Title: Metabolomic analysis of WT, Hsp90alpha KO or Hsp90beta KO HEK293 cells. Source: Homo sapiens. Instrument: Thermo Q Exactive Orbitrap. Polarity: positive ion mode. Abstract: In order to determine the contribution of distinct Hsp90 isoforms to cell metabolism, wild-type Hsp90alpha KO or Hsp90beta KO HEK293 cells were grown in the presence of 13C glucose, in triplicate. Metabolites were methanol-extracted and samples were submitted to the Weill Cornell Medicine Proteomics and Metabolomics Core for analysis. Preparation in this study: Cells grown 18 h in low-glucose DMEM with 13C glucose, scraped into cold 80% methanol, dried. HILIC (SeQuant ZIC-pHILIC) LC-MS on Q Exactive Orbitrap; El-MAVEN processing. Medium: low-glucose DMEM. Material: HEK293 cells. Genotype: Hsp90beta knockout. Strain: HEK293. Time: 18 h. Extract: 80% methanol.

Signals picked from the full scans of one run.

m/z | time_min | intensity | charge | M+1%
181.163 | 17.45 | 4.7e4 | - | -
162.034 | 17.45 | 4.1e4 | - | -
186.912 | 17.45 | 4.0e4 | - | -
364.855 | 17.45 | 3.2e4 | - | -
304.955 | 17.45 | 2.8e4 | - | -
89.060 | 17.45 | 2.8e4 | - | -
298.943 | 17.45 | 2.7e4 | - | -
360.883 | 17.45 | 2.7e4 | - | -
222.914 | 17.47 | 1.9e5 | - | -
100.076 | 17.47 | 1.1e5 | - | -
301.967 | 17.47 | 1.0e5 | - | -
100.112 | 17.47 | 5.9e4 | - | -
206.027 | 17.47 | 4.9e4 | - | -
178.950 | 17.47 | 4.3e4 | - | -
243.983 | 17.47 | 3.9e4 | - | -
113.107 | 17.47 | 3.4e4 | - | -
109.076 | 17.47 | 3.1e4 | - | -
456.858 | 17.47 | 2.6e4 | - | -
196.119 | 17.52 | 8.6e4 | - | -
85.076 | 17.52 | 7.3e4 | - | -
102.055 | 18.04 | 2.7e4 | - | -
149.082 | 18.07 | 2.8e4 | - | -
125.090 | 18.14 | 1.0e5 | 1 | 1
83.060 | 18.14 | 9.7e4 | - | -
98.071 | 18.16 | 2.8e5 | - | -
137.082 | 18.16 | 3.2e4 | - | -
114.091 | 18.16 | 2.7e4 | - | -
102.055 | 18.23 | 1.5e5 | 1 | 4
145.097 | 18.23 | 9.9e4 | 1 | 8
102.128 | 18.23 | 5.5e4 | - | -
87.092 | 18.23 | 4.3e4 | - | -
128.118 | 18.23 | 3.1e4 | - | -
84.081 | 18.23 | 3.0e4 | - | -
123.079 | 18.25 | 2.0e5 | 1 | 9
83.060 | 18.25 | 1.8e5 | 1 | 4
81.045 | 18.25 | 1.7e5 | - | -
85.076 | 18.25 | 9.4e4 | 1 | 3
178.109 | 18.25 | 8.3e4 | 1 | 8
149.082 | 18.25 | 8.0e4 | 1 | 7
161.082 | 18.25 | 8.0e4 | - | -
136.062 | 18.25 | 6.4e4 | - | -
114.091 | 18.25 | 5.2e4 | 1 | 8
82.053 | 18.25 | 4.2e4 | - | -
135.079 | 18.25 | 4.0e4 | - | -
100.063 | 18.25 | 3.8e4 | - | -
166.109 | 18.25 | 3.0e4 | - | -
99.079 | 18.27 | 5.2e4 | - | -
197.001 | 18.32 | 2.8e5 | 1 | 5
155.974 | 18.32 | 1.7e5 | 1 | 5
173.985 | 18.32 | 4.4e4 | - | -
127.050 | 18.41 | 4.2e4 | - | -
123.079 | 18.50 | 1.6e5 | 1 | 6
100.063 | 18.50 | 3.6e4 | - | -
99.079 | 18.50 | 3.1e4 | - | -
103.050 | 18.66 | 1.0e5 | - | -
104.034 | 18.66 | 8.9e4 | - | -
133.061 | 18.66 | 8.6e4 | - | -
102.066 | 18.66 | 7.5e4 | - | -
73.076 | 18.66 | 6.9e4 | - | -
155.093 | 18.66 | 5.7e4 | - | -
172.072 | 18.66 | 5.5e4 | - | -
130.061 | 18.66 | 5.4e4 | - | -
141.077 | 18.66 | 4.9e4 | - | -
127.050 | 18.66 | 4.4e4 | - | -
144.077 | 18.66 | 4.4e4 | - | -
160.072 | 18.66 | 4.0e4 | - | -
175.071 | 18.66 | 3.5e4 | - | -
186.087 | 18.66 | 3.4e4 | - | -
158.056 | 18.66 | 3.2e4 | - | -
171.088 | 18.66 | 3.0e4 | - | -
157.072 | 18.66 | 2.7e4 | - | -
161.056 | 18.66 | 2.6e4 | - | -
87.092 | 18.69 | 5.6e4 | - | -
137.082 | 18.76 | 1.0e5 | 1 | 8
91.050 | 18.76 | 3.3e4 | - | -
183.088 | 18.76 | 2.9e4 | - | -
81.045 | 18.80 | 1.5e5 | - | -
128.118 | 18.96 | 4.6e4 | - | -
143.045 | 18.96 | 2.9e4 | - | -
85.076 | 18.98 | 1.8e5 | - | -
179.093 | 18.98 | 9.4e4 | - | -
149.082 | 18.98 | 7.1e4 | - | -
126.103 | 18.98 | 4.9e4 | - | -
135.079 | 19.01 | 3.4e4 | - | -
142.050 | 19.05 | 3.0e4 | - | -
102.066 | 19.26 | 8.6e4 | - | -
127.050 | 19.26 | 6.1e4 | - | -
160.072 | 19.26 | 5.4e4 | - | -
187.071 | 19.26 | 2.9e4 | - | -
198.097 | 19.28 | 2.7e4 | - | -
246.055 | 19.37 | 4.2e4 | - | -
142.050 | 19.42 | 3.7e4 | - | -
210.061 | 19.49 | 6.0e4 | - | -
194.085 | 19.49 | 2.9e4 | - | -
241.049 | 19.49 | 2.7e4 | - | -
137.046 | 19.49 | 2.6e4 | - | -
227.060 | 19.51 | 1.2e5 | - | -
203.060 | 19.51 | 6.5e4 | - | -
149.064 | 19.51 | 5.0e4 | - | -
174.160 | 19.51 | 3.2e4 | - | -
144.982 | 19.51 | 2.9e4 | - | -
416.872 | 19.51 | 2.9e4 | - | -
438.854 | 19.51 | 2.6e4 | - | -
170.096 | 19.55 | 2.9e5 | - | -
304.248 | 19.55 | 1.1e5 | 1 | 14
214.089 | 19.55 | 9.0e4 | - | -
181.108 | 19.57 | 2.5e5 | - | -
164.118 | 19.57 | 1.8e5 | - | -
204.124 | 19.57 | 1.8e5 | - | -
143.107 | 19.57 | 1.8e5 | - | -
149.023 | 19.57 | 1.4e5 | - | -
205.029 | 19.57 | 1.2e5 | - | -
161.117 | 19.57 | 1.2e5 | - | -
203.006 | 19.57 | 1.1e5 | - | -
218.984 | 19.57 | 1.1e5 | - | -
222.001 | 19.57 | 1.0e5 | - | -
142.035 | 19.57 | 1.0e5 | - | -
259.190 | 19.57 | 9.3e4 | - | -
392.287 | 19.57 | 9.1e4 | - | -
125.096 | 19.57 | 9.0e4 | - | -
145.007 | 19.57 | 8.5e4 | - | -
231.135 | 19.57 | 8.1e4 | - | -
169.085 | 19.57 | 7.7e4 | - | -
90.091 | 19.57 | 6.5e4 | - | -
159.157 | 19.57 | 6.3e4 | - | -
156.102 | 19.57 | 5.9e4 | - | -
287.221 | 19.57 | 5.2e4 | - | -
177.087 | 19.57 | 5.1e4 | - | -
215.157 | 19.57 | 4.4e4 | - | -
176.106 | 19.59 | 3.3e5 | - | -
166.109 | 19.59 | 3.3e5 | - | -
139.074 | 19.59 | 3.2e5 | - | -
190.108 | 19.59 | 2.6e5 | - | -
84.081 | 19.59 | 2.6e5 | - | -
72.068 | 19.59 | 2.5e5 | - | -
179.129 | 19.59 | 2.4e5 | - | -
164.136 | 19.59 | 2.2e5 | - | -
139.050 | 19.59 | 1.9e5 | - | -
157.108 | 19.59 | 1.8e5 | - | -
142.134 | 19.59 | 1.6e5 | - | -
107.060 | 19.59 | 1.4e5 | - | -
208.119 | 19.59 | 1.4e5 | - | -
169.072 | 19.59 | 1.3e5 | - | -
177.077 | 19.59 | 1.2e5 | - | -
164.093 | 19.59 | 1.2e5 | - | -
125.107 | 19.59 | 1.2e5 | - | -
167.048 | 19.59 | 1.1e5 | - | -
210.135 | 19.59 | 1.1e5 | - | -
329.004 | 19.59 | 1.0e5 | - | -
139.061 | 19.59 | 1.0e5 | - | -
195.135 | 19.59 | 1.0e5 | - | -
183.076 | 19.59 | 9.2e4 | - | -
198.135 | 19.59 | 9.0e4 | - | -
195.124 | 19.59 | 8.8e4 | - | -
193.145 | 19.59 | 8.6e4 | - | -
182.140 | 19.59 | 8.3e4 | - | -
131.045 | 19.59 | 8.1e4 | - | -
212.150 | 19.59 | 8.0e4 | - | -
172.060 | 19.59 | 7.6e4 | - | -
166.117 | 19.59 | 7.6e4 | - | -
162.090 | 19.59 | 7.1e4 | - | -
218.139 | 19.59 | 6.6e4 | - | -
153.090 | 19.59 | 6.6e4 | - | -
171.101 | 19.59 | 6.5e4 | - | -
110.060 | 19.59 | 6.2e4 | - | -
119.045 | 19.59 | 6.1e4 | - | -
108.068 | 19.59 | 5.4e4 | - | -
275.934 | 19.59 | 5.3e4 | - | -
198.001 | 19.59 | 4.8e4 | - | -
215.103 | 19.59 | 4.7e4 | - | -
196.119 | 19.61 | 3.1e5 | - | -
119.081 | 19.61 | 2.7e5 | - | -
403.232 | 19.61 | 2.7e5 | - | -
154.134 | 19.61 | 2.3e5 | - | -
96.056 | 19.61 | 2.0e5 | - | -
183.124 | 19.61 | 2.0e5 | - | -
94.052 | 19.61 | 1.9e5 | - | -
152.101 | 19.61 | 1.7e5 | - | -
127.112 | 19.61 | 1.4e5 | - | -
200.023 | 19.61 | 1.4e5 | - | -
101.107 | 19.61 | 1.3e5 | - | -
184.045 | 19.61 | 1.3e5 | - | -
185.140 | 19.61 | 1.3e5 | - | -
84.064 | 19.61 | 1.2e5 | - | -
184.108 | 19.61 | 1.2e5 | - | -
96.068 | 19.61 | 9.7e4 | - | -
206.103 | 19.61 | 9.7e4 | - | -
156.124 | 19.61 | 9.1e4 | - | -
263.146 | 19.61 | 8.6e4 | - | -
113.060 | 19.61 | 7.3e4 | - | -
139.123 | 19.61 | 6.8e4 | - | -
171.138 | 19.61 | 6.6e4 | - | -
216.123 | 19.61 | 5.4e4 | - | -
168.065 | 19.61 | 4.7e4 | - | -
183.138 | 19.61 | 4.3e4 | - | -
129.102 | 19.63 | 3.5e5 | - | -
111.079 | 19.63 | 3.2e5 | - | -
180.124 | 19.63 | 3.0e5 | - | -
171.124 | 19.63 | 2.9e5 | - | -
102.091 | 19.63 | 2.9e5 | - | -
